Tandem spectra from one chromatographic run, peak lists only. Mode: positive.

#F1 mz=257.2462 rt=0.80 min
97.105; 330
139.114; 371
140.151; 116
160.143; 339
163.144; 503
189.121; 289
215.196; 289
219.226; 347
229.219; 305
230.099; 41
237.223; 603
243.147; 272
247.226; 248
257.247; 999

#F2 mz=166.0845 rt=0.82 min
102.918; 267
103.056; 307
107.046; 255
108.942; 255
116.881; 187
120.080; 999
121.077; 221
122.076; 238
125.963; 34
166.084; 227

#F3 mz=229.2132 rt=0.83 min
98.965; 489
111.040; 425
116.073; 372
125.011; 500
128.110; 393
128.956; 489
130.948; 467
156.114; 340
173.152; 372
183.110; 415
188.965; 276
191.207; 149
209.082; 404
229.213; 999

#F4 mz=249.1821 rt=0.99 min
113.088; 510
116.071; 489
131.007; 357
132.104; 479
133.059; 581
135.055; 999
175.124; 428
187.092; 377
201.113; 387
203.110; 336
206.040; 428
206.060; 449
212.092; 418
224.285; 530
230.214; 336
233.195; 326
247.137; 560
249.182; 326

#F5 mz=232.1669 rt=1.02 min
98.884; 264
121.957; 999
132.098; 867
146.043; 961
187.019; 792
188.090; 528
214.108; 829
230.060; 679

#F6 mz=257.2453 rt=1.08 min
111.120; 464
121.103; 410
135.122; 330
159.140; 544
163.147; 392
170.966; 285
171.138; 330
192.066; 330
197.914; 375
202.178; 277
215.200; 392
220.205; 464
237.236; 598
237.985; 303
238.228; 446
254.971; 384
255.242; 285
257.242; 999

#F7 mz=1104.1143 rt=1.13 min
75.957; 555
183.097; 999
187.052; 278
411.178; 200
455.028; 122
683.338; 366
702.513; 133
833.944; 311
845.265; 189
867.466; 566
917.882; 344
944.000; 455
1007.935; 255
1022.928; 278
1023.641; 522
1048.929; 233
1088.973; 255
1098.009; 233

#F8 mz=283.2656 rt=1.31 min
89.061; 387
136.076; 344
169.891; 462
181.154; 634
206.200; 290
207.207; 494
219.161; 440
219.202; 505
234.964; 494
236.908; 591
243.233; 430
244.237; 290
245.913; 322
247.245; 999
257.253; 322
281.053; 462
281.137; 526
281.183; 430

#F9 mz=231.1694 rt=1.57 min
112.942; 284
117.076; 321
125.903; 284
132.096; 321
142.016; 372
174.995; 277
175.968; 387
183.114; 613
184.121; 328
185.154; 335
185.984; 299
187.951; 284
191.937; 262
209.065; 430
211.055; 270
213.160; 306
215.205; 262
229.153; 999

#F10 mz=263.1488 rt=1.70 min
122.146; 51
132.100; 642
143.992; 459
148.063; 489
198.110; 999
245.118; 408
261.113; 479
261.146; 408

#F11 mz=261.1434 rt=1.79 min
132.095; 421
132.121; 176
198.112; 353
200.075; 166
219.804; 411
244.123; 441
259.158; 392
261.141; 304
261.146; 999

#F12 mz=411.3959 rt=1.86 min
242.880; 568
274.888; 603
294.104; 568
312.740; 396
314.351; 327
322.155; 655
323.020; 586
351.233; 534
370.219; 586
387.206; 207
394.778; 258
394.881; 431
395.197; 999
396.964; 172
398.265; 396

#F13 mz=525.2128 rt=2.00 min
136.072; 541
183.088; 513
225.043; 458
235.101; 777
323.865; 333
331.220; 166
346.078; 624
365.132; 611
441.694; 611
457.707; 916
478.182; 500
484.321; 430
494.682; 416
498.985; 707
508.007; 694
523.177; 305
523.264; 513
525.216; 999

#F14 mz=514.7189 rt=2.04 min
110.068; 512
236.094; 384
248.112; 401
257.080; 478
258.083; 538
264.029; 393
377.651; 427
409.178; 538
440.683; 999
487.693; 401
489.199; 435
489.891; 376
496.705; 384
496.732; 427
511.566; 393
512.205; 598
512.741; 589
512.958; 376

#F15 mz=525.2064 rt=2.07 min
155.982; 233
255.038; 248
263.146; 255
284.873; 233
291.197; 300
303.063; 248
423.108; 443
480.308; 210
503.155; 346
508.258; 225
513.968; 376
516.226; 300
516.697; 278
518.236; 308
518.730; 428
523.145; 263
523.282; 248
525.205; 999

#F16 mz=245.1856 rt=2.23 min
91.052; 528
97.040; 970
108.084; 528
111.116; 699
128.083; 585
128.949; 642
131.982; 514
132.102; 999
155.110; 571
187.101; 528
187.171; 571
188.123; 528
189.067; 685
197.123; 500
200.177; 756
223.199; 542
243.118; 500
243.237; 514

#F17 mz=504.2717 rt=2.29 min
240.053; 220
247.054; 214
298.943; 293
300.991; 225
311.130; 282
346.060; 194
358.130; 293
377.090; 131
385.117; 157
389.190; 246
391.329; 178
424.924; 146
428.200; 188
442.987; 178
445.126; 225
464.189; 125
501.158; 999
502.176; 178

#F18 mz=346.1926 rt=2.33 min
130.075; 454
139.035; 555
153.050; 474
185.080; 999
189.099; 515
200.185; 545
213.096; 434
230.114; 545
232.147; 434
241.127; 575
246.137; 414
281.126; 464
290.897; 605
303.049; 555
323.170; 434
327.200; 494
331.140; 464
344.196; 474

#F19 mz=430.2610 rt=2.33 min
123.087; 580
150.053; 451
158.097; 376
185.129; 516
215.140; 473
217.118; 354
244.097; 473
246.144; 387
247.150; 999
265.119; 623
272.129; 344
298.204; 483
310.214; 430
341.215; 376
342.205; 333
349.147; 494
354.084; 440
390.168; 473

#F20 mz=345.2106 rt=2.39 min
125.063; 478
129.096; 418
141.107; 410
169.098; 606
171.099; 393
174.897; 376
182.082; 376
195.143; 410
214.115; 700
215.102; 401
215.136; 999
229.116; 427
282.186; 418
303.184; 401
328.180; 427
338.720; 444
342.246; 384
343.082; 359

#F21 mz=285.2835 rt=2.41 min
105.074; 486
120.937; 46
150.051; 321
185.075; 229
199.983; 257
216.998; 312
225.064; 367
229.071; 403
243.224; 798
262.246; 412
268.259; 101
283.118; 302
283.151; 999

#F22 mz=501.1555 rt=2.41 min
155.066; 202
168.948; 173
207.029; 180
218.111; 137
238.885; 140
255.124; 147
268.181; 150
309.160; 196
315.135; 140
375.179; 180
394.248; 163
436.186; 137
441.163; 219
455.092; 160
485.188; 196
494.890; 147
496.840; 157
501.157; 999

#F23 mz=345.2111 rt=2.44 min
94.069; 341
110.027; 387
133.976; 341
185.238; 341
187.115; 395
214.118; 999
228.174; 349
229.113; 356
231.169; 341
246.144; 805
255.102; 480
260.069; 395
277.123; 449
282.175; 380
310.186; 341
329.190; 333
330.174; 341
345.214; 635

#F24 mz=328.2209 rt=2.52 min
108.843; 493
120.080; 397
136.077; 698
165.074; 433
187.842; 554
198.132; 445
199.147; 554
206.085; 470
206.929; 409
211.125; 674
213.154; 530
223.065; 554
229.146; 493
231.177; 433
267.064; 433
267.277; 505
285.275; 999
286.284; 445

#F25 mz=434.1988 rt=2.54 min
94.930; 785
143.116; 803
192.166; 999
223.109; 500
232.096; 874
246.072; 785
265.139; 856
281.200; 446
293.187; 928
305.055; 696
307.085; 803
316.171; 607
385.668; 768
425.092; 714
425.671; 642
431.261; 678
432.204; 571
432.275; 517

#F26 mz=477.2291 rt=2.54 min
178.940; 431
235.092; 442
243.124; 326
251.046; 421
279.703; 410
280.106; 473
285.794; 400
286.188; 337
299.115; 400
350.044; 526
370.200; 484
411.682; 421
434.276; 442
455.159; 389
463.254; 326
474.273; 337
475.131; 326
477.235; 999

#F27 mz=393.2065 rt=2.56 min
114.928; 226
117.102; 177
136.011; 222
136.077; 251
149.021; 177
185.162; 152
201.972; 169
228.135; 263
229.155; 152
241.050; 164
260.162; 140
261.131; 407
265.123; 197
277.116; 177
314.894; 173
329.191; 222
368.203; 148
393.209; 999

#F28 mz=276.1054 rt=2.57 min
108.917; 484
120.075; 301
129.069; 380
131.005; 412
143.052; 349
155.063; 325
156.081; 547
157.075; 349
166.091; 309
183.088; 404
201.127; 500
202.086; 706
203.082; 317
219.114; 341
231.117; 999
234.129; 349
258.079; 436
274.139; 325

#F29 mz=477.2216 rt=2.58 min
145.027; 749
159.087; 558
197.127; 676
205.067; 573
258.889; 999
275.076; 544
302.201; 470
345.190; 485
350.118; 544
355.239; 514
384.239; 396
407.214; 338
420.255; 470
433.902; 500
434.168; 426
459.189; 529
470.768; 735
474.232; 749

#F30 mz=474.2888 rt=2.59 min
178.927; 706
193.847; 672
203.105; 810
233.079; 603
242.176; 517
260.149; 637
283.963; 551
293.180; 517
327.129; 689
413.283; 775
414.125; 655
421.137; 620
429.078; 586
430.972; 655
448.189; 999
455.164; 534
465.729; 810
474.290; 586

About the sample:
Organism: Homo sapiens
Mass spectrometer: maXis
Preparation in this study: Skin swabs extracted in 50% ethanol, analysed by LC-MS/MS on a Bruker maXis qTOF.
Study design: Skin swab samples were collected from 17 facial spots of one volunteer every day for 10 days to map the skin surface chemistry over time. Beauty products used by the subject were also analysed to relate skin molecules to product exposure.
Material: facial skin swab
Time: day 9
Project: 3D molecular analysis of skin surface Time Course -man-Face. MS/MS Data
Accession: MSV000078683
